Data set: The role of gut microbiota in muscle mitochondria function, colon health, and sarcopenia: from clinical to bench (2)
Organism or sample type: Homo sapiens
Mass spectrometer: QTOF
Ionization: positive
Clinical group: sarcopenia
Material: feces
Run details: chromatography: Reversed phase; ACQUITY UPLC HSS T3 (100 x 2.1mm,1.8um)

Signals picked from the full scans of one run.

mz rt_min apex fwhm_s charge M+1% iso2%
645.432 8.91 2.2e3 3 1 32 -
341.284 8.92 1.8e4 3 1 18 2
191.180 8.92 5.4e3 3 1 14 -
499.375 8.92 2.4e3 4 1 32 -
426.358 8.98 3.2e4 5 1 18 2
367.284 9.00 5.2e3 5 1 20 -
389.266 9.00 2.6e3 5 1 20 -
461.399 9.01 1.1e4 3 1 22 4
277.086 9.04 6.7e3 4 1 17 -
299.068 9.04 3.9e3 4 1 17 -
595.208 9.05 3.2e3 3 1 34 -
297.150 9.06 1.4e5 4 1 13 1
319.131 9.06 4.3e4 4 1 12 1
615.272 9.06 2.3e4 3 1 30 5
431.311 9.14 2.6e3 5 1 23 -
425.342 9.18 1.9e3 10 - - -
441.372 9.23 3.7e3 3 1 28 -
341.284 9.23 1.8e3 3 1 31 -
515.370 9.23 1.9e3 5 1 32 -
443.352 9.25 3.1e3 6 1 29 -
501.355 9.27 3.6e3 4 1 31 -
322.274 9.29 6.0e3 3 1 17 -
185.115 9.31 2.7e3 39 - - -
330.264 9.31 1.7e3 4 1 18 -
510.355 9.35 3.2e3 5 1 22 -
497.323 9.39 2.3e3 3 1 29 -
227.126 9.42 4.1e3 80 - - -
301.083 9.42 2.7e3 4 1 15 -
279.101 9.42 2.6e3 4 1 26 -
353.268 9.45 1.8e3 4 1 20 -
293.117 9.52 3.3e3 3 1 23 -
315.099 9.52 2.2e3 3 1 21 -
431.315 9.57 3.3e3 3 1 24 -
983.537 9.57 2.5e3 3 1 56 -
319.224 9.62 3.1e3 4 1 15 -
297.242 9.62 2.0e3 5 1 21 -
279.232 9.62 2.0e3 4 1 17 -
457.368 9.66 3.6e3 4 1 29 -
531.365 9.73 2.4e3 5 1 30 -
505.349 9.74 4.1e3 5 1 25 -
546.352 9.74 2.8e3 3 1 47 11
399.287 9.74 2.5e3 2 - - -
359.294 9.74 2.4e3 3 1 20 -
503.334 9.75 2.7e3 6 - - -
366.262 9.75 2.6e3 3 1 21 -
562.381 9.75 2.0e3 3 1 32 -
344.280 9.77 1.8e3 5 1 21 -
428.373 9.78 2.4e3 8 1 28 -
588.293 9.79 1.9e3 3 1 49 -
283.263 9.85 8.8e3 4 1 15 -
323.256 9.85 4.2e3 3 1 17 -
553.280 9.87 2.2e3 3 1 36 -
349.274 9.89 3.9e3 2 1 21 -
448.342 9.90 2.2e3 4 1 32 -
470.324 9.92 3.4e3 4 1 27 -
436.340 9.92 1.9e3 3 1 29 -
324.291 9.92 1.1e5 4 1 14 1
346.271 9.92 4.1e3 4 1 20 -
317.116 9.94 7.4e4 4 1 13 1
611.240 9.94 2.4e4 3 1 30 4
295.134 9.95 7.4e4 4 1 12 1
590.308 9.96 1.7e3 4 - - -
553.280 9.97 3.0e3 3 1 35 -
524.371 9.98 2.8e3 6 1 25 -
227.126 10.00 3.4e3 11 1 12 -
343.222 10.08 2.1e3 5 1 18 -
321.240 10.09 9.3e3 3 1 16 -
299.258 10.09 3.1e3 3 1 22 -
281.248 10.09 3.0e3 3 1 20 -
556.441 10.09 1.9e3 7 1 25 -
590.309 10.10 5.3e3 5 1 39 9
702.499 10.11 3.0e3 3 1 33 -
658.473 10.13 5.7e3 3 1 25 -
512.415 10.13 2.1e3 7 1 27 -
614.447 10.16 7.7e3 3 1 22 -
468.389 10.16 2.6e3 6 1 24 -
619.402 10.16 2.2e3 4 1 31 -
570.420 10.17 2.7e3 3 1 31 -
424.363 10.17 2.2e3 7 1 30 -
441.372 10.19 5.1e3 3 1 23 -
501.355 10.21 2.2e3 4 1 23 -
419.279 10.22 1.8e3 9 1 26 -
590.309 10.25 3.3e3 3 - - -
185.115 10.25 2.2e3 16 - - -
588.293 10.30 1.9e3 4 - - -
280.263 10.34 2.2e3 3 1 23 -
441.298 10.36 1.9e4 3 1 18 2
436.342 10.36 7.5e3 3 1 23 -
300.290 10.39 2.4e4 3 1 14 1
441.261 10.39 2.0e3 4 1 22 -
588.292 10.41 2.1e3 4 1 44 -
600.416 10.42 2.0e3 13 1 46 -
185.115 10.46 2.0e3 5 - - -
550.258 10.47 1.8e4 3 1 43 8
533.380 10.51 1.9e3 7 1 33 -
377.266 10.55 3.5e3 3 1 22 -
367.282 10.60 5.7e3 3 1 19 -
658.509 10.61 1.8e3 9 - - -
227.126 10.64 1.8e3 24 - - -
614.483 10.65 2.8e3 9 - - -
